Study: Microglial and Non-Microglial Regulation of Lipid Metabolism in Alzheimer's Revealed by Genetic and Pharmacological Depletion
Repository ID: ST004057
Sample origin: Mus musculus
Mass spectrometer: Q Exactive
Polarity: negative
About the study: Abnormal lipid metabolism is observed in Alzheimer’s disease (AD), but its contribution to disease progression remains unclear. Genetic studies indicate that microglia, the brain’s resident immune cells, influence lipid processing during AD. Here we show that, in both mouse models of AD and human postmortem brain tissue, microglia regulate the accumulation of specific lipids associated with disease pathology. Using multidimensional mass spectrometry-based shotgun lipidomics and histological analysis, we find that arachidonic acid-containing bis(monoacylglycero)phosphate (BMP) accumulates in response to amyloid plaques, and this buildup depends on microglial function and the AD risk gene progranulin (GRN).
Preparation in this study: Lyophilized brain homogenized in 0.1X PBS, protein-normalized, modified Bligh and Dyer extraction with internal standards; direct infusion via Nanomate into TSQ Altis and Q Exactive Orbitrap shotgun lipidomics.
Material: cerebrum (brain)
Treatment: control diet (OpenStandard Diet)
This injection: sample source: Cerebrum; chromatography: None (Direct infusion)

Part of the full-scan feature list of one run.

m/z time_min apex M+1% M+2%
738.958 3.39 6.9e3 - -
701.439 3.40 1.4e4 - -
836.616 3.40 1.4e4 - -
584.962 3.40 1.2e4 - -
750.498 3.40 1.1e4 - -
984.418 3.40 1.1e4 - -
552.270 3.40 1.0e4 - -
780.528 3.40 1.0e4 - -
803.516 3.40 1.0e4 - -
844.944 3.40 9.3e3 - -
868.430 3.40 8.1e3 - -
743.540 3.40 8.1e3 - -
725.258 3.40 7.9e3 - -
594.237 3.40 7.0e3 - -
600.427 3.41 9.9e3 - -
994.881 3.41 9.4e3 - -
904.928 3.41 8.0e3 - -
934.422 3.41 7.3e3 - -
712.438 3.43 1.2e4 - -
638.950 3.43 9.7e3 - -
849.638 3.43 9.4e3 - -
860.589 3.43 9.3e3 - -
749.993 3.44 1.1e4 - -
577.261 3.44 1.1e4 - -
552.973 3.44 1.1e4 - -
683.468 3.44 1.0e4 - -
751.000 3.44 9.8e3 - -
767.562 3.44 9.7e3 - -
820.947 3.44 9.3e3 - -
884.943 3.45 1.5e4 - -
796.511 3.45 7.7e3 - -
957.921 3.45 1.4e4 - -
793.505 3.45 8.4e3 - -
920.940 3.45 8.0e3 - -
846.526 3.45 7.4e3 - -
824.571 3.46 1.2e4 - -
866.501 3.46 9.1e3 - -
816.925 3.47 9.1e3 - -
787.852 3.47 8.8e3 - -
601.513 3.47 8.6e3 - -
785.550 3.47 8.5e3 - -
813.544 3.47 6.8e3 - -
961.936 3.49 1.1e4 - -
911.888 3.49 8.2e3 - -
969.944 3.50 1.2e4 - -
810.540 3.50 1.2e4 - -
818.434 3.50 1.1e4 - -
822.524 3.50 1.1e4 - -
806.530 3.50 1.0e4 - -
741.931 3.50 1.0e4 - -
880.941 3.50 1.0e4 - -
894.887 3.50 8.0e3 - -
719.467 3.50 7.1e3 - -
806.495 3.51 7.7e3 - -
951.423 3.52 8.2e3 - -
801.433 3.52 1.4e4 - -
793.937 3.52 1.1e4 - -
761.898 3.52 9.7e3 - -
729.561 3.52 9.2e3 - -
884.425 3.52 8.7e3 - -
724.483 3.52 8.5e3 - -
660.551 3.52 8.2e3 - -
784.950 3.53 1.4e4 - -
552.271 3.53 8.9e3 - -
726.498 3.53 8.7e3 - -
982.841 3.54 1.3e4 - -
743.940 3.54 1.1e4 - -
730.951 3.54 8.6e3 - -
874.921 3.54 8.3e3 - -
595.411 3.54 7.6e3 - -
659.441 3.55 1.2e4 - -
893.930 3.56 1.2e4 - -
794.566 3.56 9.4e3 - -
834.429 3.56 8.1e3 - -
845.563 3.57 1.3e4 - -
684.956 3.57 1.2e4 - -
871.947 3.57 1.0e4 - -
638.950 3.58 8.0e3 - -
613.421 3.59 1.3e4 - -
600.427 3.59 1.1e4 - -
851.525 3.59 7.9e3 - -
674.948 3.60 1.2e4 - -
741.376 3.60 9.7e3 - -
880.942 3.60 8.2e3 - -
604.965 3.61 8.3e3 - -
935.942 3.62 1.1e4 - -
911.888 3.62 8.3e3 - -
977.930 3.62 8.2e3 - -
850.521 3.63 1.5e4 - -
741.931 3.63 1.1e4 - -
843.933 3.63 1.0e4 - -
706.937 3.63 9.4e3 - -
730.952 3.63 8.0e3 - -
786.929 3.63 7.7e3 - -
612.097 3.63 7.2e3 - -
608.941 3.64 1.4e4 - -
851.429 3.64 1.3e4 - -
752.846 3.64 9.5e3 - -
861.942 3.64 8.5e3 - -
850.548 3.65 1.0e4 - -
811.895 3.65 9.3e3 - -
580.279 3.65 1.2e4 - -
847.641 3.65 1.2e4 - -
743.539 3.65 1.0e4 - -
803.516 3.65 1.0e4 - -
789.524 3.65 8.9e3 - -
704.958 3.66 8.1e3 - -
712.438 3.67 9.5e3 - -
784.950 3.68 1.2e4 - -
652.966 3.69 1.4e4 - -
638.950 3.69 7.7e3 - -
774.937 3.70 9.3e3 - -
658.443 3.70 8.1e3 - -
986.934 3.71 1.1e4 - -
660.551 3.71 8.0e3 - -
796.558 3.72 1.4e4 - -
766.513 3.72 1.3e4 - -
560.958 3.72 9.4e3 - -
725.490 3.72 8.4e3 - -
584.962 3.72 1.2e4 - -
570.963 3.72 1.0e4 - -
552.271 3.73 8.7e3 - -
604.964 3.73 8.3e3 - -
738.957 3.74 1.1e4 - -
791.936 3.74 9.7e3 - -
827.516 3.75 1.5e4 - -
788.521 3.75 1.4e4 - -
727.506 3.75 1.2e4 - -
725.433 3.75 1.2e4 - -
729.560 3.75 1.1e4 - -
787.565 3.75 8.4e3 - -
844.529 3.75 8.2e3 - -
659.535 3.75 8.0e3 - -
717.524 3.75 7.4e3 - -
686.950 3.75 7.3e3 - -
846.636 3.76 1.2e4 - -
886.940 3.76 1.1e4 - -
869.563 3.76 9.9e3 - -
966.915 3.77 8.1e3 - -
682.475 3.78 1.4e4 - -
558.330 3.78 8.8e3 - -
760.985 3.79 1.0e4 - -
806.930 3.79 9.1e3 - -
701.439 3.79 7.5e3 - -
735.476 3.79 1.3e4 - -
601.513 3.79 1.2e4 - -
957.785 3.79 9.0e3 - -
674.482 3.79 7.8e3 - -
766.311 3.79 6.8e3 - -
728.009 3.80 1.2e4 - -
751.435 3.80 9.6e3 - -
920.941 3.80 9.1e3 - -
566.951 3.80 8.4e3 - -
779.576 3.80 8.1e3 - -
796.511 3.80 8.0e3 - -
823.529 3.80 7.0e3 - -
568.449 3.82 1.5e4 - -
861.891 3.82 1.1e4 - -
861.942 3.82 9.9e3 - -
721.500 3.82 9.8e3 - -
693.943 3.82 8.3e3 - -
862.977 3.82 8.0e3 - -
787.852 3.83 1.0e4 - -
767.562 3.83 9.4e3 - -
670.941 3.83 7.6e3 - -
742.954 3.83 6.3e3 - -
678.906 3.84 9.4e3 - -
792.526 3.85 9.1e3 - -
824.571 3.86 1.2e4 - -
724.264 3.86 9.9e3 - -
604.965 3.86 8.1e3 - -
704.958 3.86 7.6e3 - -
668.443 3.87 1.4e4 - -
595.913 3.87 9.5e3 - -
842.544 3.88 8.1e3 - -
652.966 3.88 8.0e3 - -
887.608 3.89 1.1e4 - -
869.563 3.89 9.7e3 - -
741.376 3.89 8.2e3 - -
846.657 3.89 7.9e3 - -
680.361 3.89 6.6e3 - -
836.615 3.90 1.3e4 - -
886.939 3.90 1.1e4 - -
727.001 3.91 1.1e4 - -
796.558 3.91 1.0e4 - -
713.491 3.91 9.9e3 - -
728.009 3.91 9.1e3 - -
747.477 3.92 1.0e4 82 -
598.494 3.92 9.9e3 - -
725.992 3.92 9.8e3 - -
892.642 3.92 9.6e3 - -
778.899 3.93 7.5e3 - -
570.962 3.93 1.5e4 - -
849.638 3.93 1.3e4 - -
786.945 3.93 1.1e4 - -
762.345 3.93 1.0e4 - -
659.535 3.93 7.7e3 - -
780.528 3.94 9.4e3 - -
846.525 3.95 8.1e3 - -
604.965 3.96 7.8e3 - -
